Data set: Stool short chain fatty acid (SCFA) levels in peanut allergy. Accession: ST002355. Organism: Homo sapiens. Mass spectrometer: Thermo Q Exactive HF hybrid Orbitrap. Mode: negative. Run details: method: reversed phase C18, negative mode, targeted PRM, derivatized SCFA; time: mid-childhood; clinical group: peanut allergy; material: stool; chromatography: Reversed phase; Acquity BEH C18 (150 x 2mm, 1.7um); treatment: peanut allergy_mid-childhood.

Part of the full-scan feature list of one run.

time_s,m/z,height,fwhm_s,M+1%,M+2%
504,190.888,6.8e3,58,-,-
504,257.140,6.6e3,6,-,-
504,185.006,5.1e3,25,-,-
504,401.147,5.0e3,2,-,-
504,415.087,4.5e3,2,-,-
505,315.192,2.7e4,3,-,-
505,379.194,2.0e4,2,-,-
505,352.175,1.8e4,3,-,-
505,384.186,1.5e4,3,-,-
505,429.185,1.4e4,3,-,-
505,302.899,9.7e3,59,-,-
505,413.089,7.0e3,3,-,-
505,259.155,5.5e3,6,-,-
505,234.158,5.2e3,56,-,-
505,207.066,4.7e3,12,-,-
505,225.047,4.7e3,6,-,-
505,442.210,3.9e3,1,-,-
505,174.914,6.6e3,3,-,-
505,354.172,5.4e3,3,-,-
505,248.891,3.9e3,2,-,-
505,340.079,5.5e3,2,-,-
505,391.897,4.4e3,7,-,-
506,370.887,7.7e3,59,-,-
506,294.074,5.8e3,3,-,-
506,452.093,8.2e3,2,-,-
506,265.031,6.8e3,50,-,-
506,369.861,4.9e3,23,-,-
506,436.153,4.7e3,4,-,-
506,291.865,4.1e3,11,-,-
506,267.047,4.1e3,12,-,-
506,290.899,3.9e3,2,-,-
506,352.077,9.0e3,3,-,-
506,216.937,8.5e3,59,-,-
506,238.083,7.7e3,3,-,-
506,408.067,6.9e3,2,-,-
506,255.822,3.9e3,9,-,-
506,207.051,3.9e3,16,-,-
506,283.930,3.8e3,3,-,-
506,322.160,2.7e4,5,19,-
506,235.990,8.9e3,4,-,-
506,365.141,4.1e3,9,-,-
506,225.167,3.9e3,3,-,-
506,187.014,3.9e3,7,-,-
507,417.117,1.6e4,3,-,-
507,237.898,5.5e3,57,-,-
507,234.934,4.9e3,54,-,-
507,181.016,4.8e3,4,-,-
507,196.947,1.4e4,3,-,-
507,319.141,4.3e3,6,-,-
507,179.034,4.2e3,15,-,-
507,183.913,3.9e3,7,-,-
507,417.926,4.9e3,14,-,-
507,191.107,4.2e3,49,-,-
507,277.907,4.1e3,3,-,-
507,208.961,3.9e3,9,-,-
508,329.143,5.9e3,14,-,-
508,411.147,5.2e3,5,-,-
508,238.047,4.9e3,7,-,-
508,286.970,4.0e3,4,-,-
508,388.171,1.6e4,3,24,-
508,169.833,1.0e4,53,-,-
508,385.152,6.2e3,3,-,-
508,257.819,5.0e3,20,-,-
509,450.168,2.0e4,2,23,-
509,228.963,8.0e3,59,-,-
509,458.205,7.7e3,2,-,-
509,157.871,6.6e3,5,-,-
509,427.859,6.5e3,12,-,-
509,327.128,5.2e3,19,-,-
509,300.099,8.1e3,3,-,-
509,496.173,5.2e3,2,-,-
509,219.931,5.2e3,15,-,-
509,160.915,4.1e3,31,-,-
510,414.092,1.4e4,3,-,-
510,217.865,9.9e3,58,-,-
510,348.045,9.4e3,3,-,-
510,250.965,8.2e3,59,-,-
510,309.880,7.7e3,56,-,-
510,346.105,7.1e3,3,-,-
510,234.052,7.1e3,3,-,-
510,324.883,4.0e3,13,-,-
510,209.927,1.6e4,63,-,-
510,325.901,1.1e4,59,-,-
510,224.921,9.1e3,46,-,-
510,235.990,8.7e3,3,-,-
510,185.043,5.0e3,58,-,-
510,181.937,4.6e3,32,-,-
510,292.909,6.7e3,59,-,-
510,174.996,6.4e3,7,-,-
510,181.016,5.1e3,3,-,-
510,229.051,4.8e3,3,-,-
510,249.030,4.1e3,18,-,-
510,343.894,4.2e3,36,-,-
511,361.873,1.4e4,60,-,-
511,265.890,1.1e4,60,-,-
511,310.160,1.6e4,3,-,-
511,453.856,4.5e3,5,-,-
511,294.986,4.1e3,2,-,-
511,196.947,1.3e4,7,-,-
511,424.154,8.1e3,3,-,-
511,421.135,1.2e4,3,-,-
511,273.919,9.3e3,58,-,-
511,359.872,6.8e3,59,-,-
511,288.937,6.6e3,54,-,-
511,185.081,6.4e3,27,-,-
511,440.890,6.0e3,59,-,-
512,307.142,2.3e4,3,15,-
512,292.987,7.0e3,57,-,-
512,248.888,3.8e3,15,-,-
512,157.872,6.4e3,6,-,-
512,166.926,5.1e3,13,-,-
512,284.925,4.1e3,28,-,-
512,408.103,1.6e4,3,-,-
513,327.922,8.2e3,45,-,-
513,222.984,4.9e3,44,-,-
513,340.887,4.0e3,11,-,-
513,155.931,3.8e3,13,-,-
513,357.106,5.3e3,3,-,-
513,311.852,4.1e3,2,-,-
513,247.924,1.4e4,59,-,-
513,298.121,1.3e4,3,-,-
513,330.087,3.9e3,3,-,-
513,366.108,1.9e4,3,-,-
513,252.115,1.8e4,3,-,-
513,181.016,5.1e3,5,-,-
513,154.898,4.2e3,27,-,-
514,235.990,9.1e3,6,-,-
514,174.996,6.4e3,6,-,-
514,354.896,4.2e3,12,-,-
514,331.156,5.1e3,6,-,-
514,322.894,4.5e3,3,-,-
515,158.892,4.0e3,10,-,-
515,255.124,5.0e3,11,-,-
516,199.921,1.4e4,59,-,-
516,229.108,4.2e3,15,-,-
516,293.090,6.1e3,3,-,-
516,218.934,4.0e3,3,-,-
517,247.084,1.1e4,2,-,-
517,361.077,8.2e3,3,-,-
517,171.831,5.9e3,14,-,-
517,157.871,5.4e3,6,-,-
517,179.034,4.7e3,15,-,-
517,379.821,4.0e3,8,-,-
517,267.887,3.9e3,5,-,-
517,395.909,5.5e3,58,-,-
518,223.902,6.5e3,59,-,-
518,182.020,4.6e3,3,-,-
518,163.039,4.0e3,8,-,-
519,488.829,8.6e3,58,-,-
519,157.872,6.3e3,7,-,-
519,447.222,4.4e3,15,-,-
519,243.956,4.3e3,9,-,-
519,223.201,4.4e3,2,-,-
520,456.128,2.7e4,3,24,-
520,293.885,1.1e4,59,-,-
520,294.110,6.2e3,3,-,-
520,387.107,1.9e4,4,19,-
520,174.997,5.9e3,7,-,-
520,346.137,1.6e4,3,-,-
520,378.148,1.4e4,3,-,-
520,407.051,7.4e3,2,-,-
520,267.848,5.9e3,59,-,-
520,348.134,5.8e3,2,-,-
520,381.088,4.6e3,2,-,-
520,322.893,4.5e3,28,-,-
520,230.766,3.9e3,11,-,-
521,373.156,1.8e4,3,-,-
521,235.991,9.2e3,5,-,-
521,409.049,4.8e3,2,-,-
521,207.984,4.4e3,18,-,-
521,209.834,4.4e3,31,-,-
521,313.165,4.3e3,13,-,-
521,387.115,4.2e3,18,-,-
521,329.143,8.1e3,5,-,-
522,233.947,8.7e3,60,-,-
522,341.143,1.2e4,11,-,-
522,241.132,7.6e3,3,-,-
522,307.142,7.1e3,3,-,-
522,248.889,4.3e3,15,-,-
522,323.901,4.4e3,58,-,-
523,290.899,4.1e3,3,-,-
523,196.976,6.7e3,59,-,-
524,181.086,4.7e3,14,-,-
524,296.890,8.3e3,49,-,-
524,465.154,5.5e3,2,-,-
524,196.947,1.4e4,14,-,-
524,198.093,1.1e4,3,-,-
524,257.103,1.0e4,16,-,-
524,235.861,9.7e3,7,-,-
524,411.894,5.3e3,58,-,-
524,171.831,5.2e3,5,-,-
524,185.006,4.6e3,32,-,-
524,182.899,1.1e4,59,-,-
524,312.087,5.3e3,3,-,-
525,226.918,8.5e3,36,-,-
525,212.101,7.8e3,17,-,-
525,375.844,4.0e3,11,-,-
525,157.872,6.8e3,4,-,-
525,365.889,5.2e3,15,-,-
525,369.861,4.5e3,33,-,-
525,310.862,4.1e3,12,-,-
525,391.897,4.3e3,41,-,-
526,343.867,1.1e4,59,-,-
526,287.906,7.3e3,58,-,-
526,248.891,4.3e3,4,-,-
526,261.920,4.3e3,24,-,-
526,387.115,3.9e3,1,-,-
527,357.175,2.1e4,8,23,-
527,157.872,6.7e3,9,-,-
527,154.973,1.3e4,54,-,-
527,207.836,1.1e4,55,-,-
527,298.888,5.4e3,57,-,-
527,377.844,5.3e3,48,-,-
527,437.849,4.6e3,57,-,-
527,280.094,6.0e3,3,-,-
527,363.870,5.9e3,58,-,-
527,278.134,5.4e3,5,-,-
527,171.831,5.0e3,9,-,-
528,470.105,9.1e3,3,-,-
528,235.990,8.8e3,4,-,-
528,174.997,6.2e3,4,-,-
528,273.924,5.3e3,57,-,-
528,166.926,4.7e3,11,-,-
528,181.016,4.7e3,5,-,-
528,267.887,4.0e3,20,-,-
528,249.030,3.8e3,21,-,-
528,241.883,1.3e4,60,-,-
528,356.112,8.8e3,2,-,-
528,314.851,4.0e3,33,-,-
528,471.164,4.1e3,2,-,-
528,263.890,3.9e3,25,-,-
529,417.926,5.0e3,39,-,-
529,213.918,4.5e3,31,-,-
529,345.865,4.4e3,29,-,-
529,279.955,9.4e3,59,-,-
529,322.116,6.1e3,2,-,-
529,183.913,4.4e3,38,-,-
529,265.911,2.1e4,60,-,-
529,436.109,8.9e3,2,-,-
529,324.859,5.1e3,57,-,-
529,173.118,4.8e3,46,-,-
530,235.861,9.4e3,3,-,-
530,279.085,9.3e3,16,-,-
530,180.929,5.3e3,42,-,-
530,296.982,4.2e3,5,-,-
530,290.899,3.9e3,27,-,-
530,167.107,3.9e3,14,-,-
530,267.909,1.1e4,58,-,-
530,233.967,4.6e3,3,-,-
530,363.774,1.5e4,4,-,-
530,167.974,4.0e3,4,-,-
530,415.102,1.2e4,3,-,-
530,361.777,1.2e4,3,-,-
530,267.873,1.1e4,4,-,-
531,327.128,1.4e4,6,-,-
531,365.772,9.0e3,4,-,-
531,420.842,1.3e4,61,-,-
531,235.990,9.3e3,5,-,-
531,174.996,6.2e3,5,-,-
531,455.219,3.9e3,2,-,-
531,465.247,2.4e4,4,22,-
532,477.191,4.7e3,3,-,-
532,357.138,1.7e4,12,-,-
532,419.242,8.6e3,5,-,-
532,482.238,5.6e3,4,-,-
532,343.122,8.0e3,9,-,-
533,257.140,5.1e3,11,-,-
534,196.947,1.2e4,5,-,-
534,294.110,4.4e3,3,-,-
534,227.129,4.3e3,13,-,-
534,201.906,1.1e4,59,-,-
534,255.922,6.6e3,58,-,-
534,187.888,4.5e3,27,-,-
534,311.852,3.9e3,21,-,-
534,271.921,2.1e4,62,-,-
535,324.132,6.2e3,3,-,-
535,321.943,6.2e3,9,-,-
535,340.204,4.2e3,16,-,-
535,381.136,4.2e3,2,-,-
535,307.875,3.9e3,23,-,-
535,392.119,1.0e4,4,-,-
535,314.152,6.0e3,6,-,-
535,154.898,3.9e3,2,-,-
535,312.066,7.7e3,3,-,-
536,210.916,4.5e3,33,-,-
536,285.126,8.3e3,3,-,-
536,401.886,5.5e3,56,-,-
536,217.164,4.0e3,1,-,-
537,157.871,6.6e3,2,-,-
537,469.913,5.5e3,59,-,-
537,313.112,4.3e3,7,-,-
537,387.876,4.9e3,58,-,-
537,438.874,4.8e3,40,-,-
537,294.915,4.3e3,5,-,-
537,235.990,8.9e3,7,-,-
537,174.997,6.4e3,7,-,-
537,498.013,5.4e3,2,-,-
537,181.016,5.2e3,17,-,-
538,437.099,2.3e4,2,22,32
538,324.173,2.2e4,3,18,-
538,357.175,2.0e4,8,24,-
538,464.118,1.7e4,3,-,-
538,157.871,6.6e3,3,-,-
538,469.109,9.5e3,3,-,-
538,379.922,4.4e3,7,-,-
538,230.766,4.1e3,12,-,-
538,334.881,4.0e3,45,-,-
538,166.014,4.3e3,9,-,-
539,452.195,4.6e3,2,-,-
539,159.102,7.7e3,16,-,-
539,371.154,1.7e4,24,20,-
539,171.831,4.6e3,5,-,-
540,237.111,1.8e4,4,-,-
540,380.108,1.4e4,4,-,-
540,257.819,4.3e3,32,-,-
540,213.918,4.0e3,14,-,-
540,334.103,4.2e3,3,-,-
540,230.909,4.0e3,3,-,-
540,196.921,1.1e4,58,-,-
540,180.030,5.1e3,15,-,-
540,319.141,4.2e3,2,-,-
540,458.138,6.3e3,2,-,-
540,457.204,6.1e3,3,-,-
540,253.904,4.7e3,45,-,-
540,154.932,4.6e3,17,-,-
541,344.145,1.3e4,3,-,-
541,415.217,6.5e3,3,-,-
541,166.926,5.2e3,14,-,-
541,198.966,4.0e3,43,-,-
541,248.891,3.9e3,7,-,-
541,329.143,3.9e3,3,-,-
541,280.899,1.5e4,46,-,-
541,235.861,9.1e3,5,-,-
541,171.831,4.8e3,2,-,-
541,207.878,4.4e3,34,-,-
541,341.126,1.8e4,3,23,-
541,455.119,7.3e3,3,-,-
541,234.089,5.3e3,3,-,-
541,156.894,4.4e3,40,-,-
542,215.868,1.5e4,61,-,-
542,209.834,4.4e3,24,-,-
542,390.875,4.7e3,46,-,-
542,409.131,3.8e3,3,-,-
543,205.839,1.2e4,57,-,-
543,235.991,8.4e3,3,-,-
543,174.997,5.9e3,3,-,-
543,171.831,4.2e3,2,-,-
543,268.076,4.3e3,2,-,-
543,167.836,1.3e4,56,-,-
543,436.878,7.4e3,58,-,-
543,208.961,3.9e3,24,-,-
543,397.826,3.9e3,11,-,-
544,311.096,7.1e3,6,-,-
544,294.110,5.6e3,2,-,-
544,235.863,7.9e3,2,-,-
544,406.087,7.2e3,3,-,-
544,157.872,6.5e3,7,-,-
544,292.094,2.3e4,3,21,-
544,282.950,8.8e3,59,-,-
544,174.001,5.7e3,39,-,-
544,239.129,4.5e3,52,-,-
545,213.015,1.2e4,23,-,-
545,287.913,4.2e3,10,-,-
545,235.990,8.6e3,3,-,-
545,174.997,6.1e3,3,-,-
545,255.822,5.1e3,30,-,-
545,171.831,4.4e3,4,-,-
545,227.129,4.1e3,7,-,-
545,329.839,9.9e3,58,-,-
546,163.897,9.2e3,57,-,-
546,357.175,2.1e4,5,21,-
546,213.911,8.1e3,36,-,-
546,255.070,4.4e3,9,-,-
546,157.872,6.1e3,3,-,-
546,298.944,5.5e3,8,-,-
546,379.821,4.8e3,8,-,-
546,324.882,4.3e3,33,-,-
547,401.122,8.6e3,3,-,-
547,207.051,4.1e3,23,-,-
547,225.916,6.4e3,24,-,-
547,393.850,4.3e3,3,-,-
547,396.892,1.6e4,63,-,-
547,296.998,1.4e4,3,-,-
547,325.112,1.1e4,4,-,-
547,235.990,9.0e3,8,-,-
547,166.926,5.5e3,6,-,-
548,246.158,8.4e3,3,-,-
548,184.008,5.0e3,2,-,-
548,294.986,4.0e3,16,-,-
548,308.157,2.1e4,3,13,-
548,344.049,7.5e3,3,-,-
548,160.935,6.9e3,39,-,-
548,291.166,6.5e3,3,-,-
548,387.115,4.6e3,14,-,-
548,344.979,5.7e3,10,-,-
548,157.872,5.2e3,3,-,-
548,325.907,4.9e3,44,-,-
549,442.149,2.3e4,3,21,-
549,174.914,6.5e3,10,-,-
549,261.893,5.2e3,56,-,-
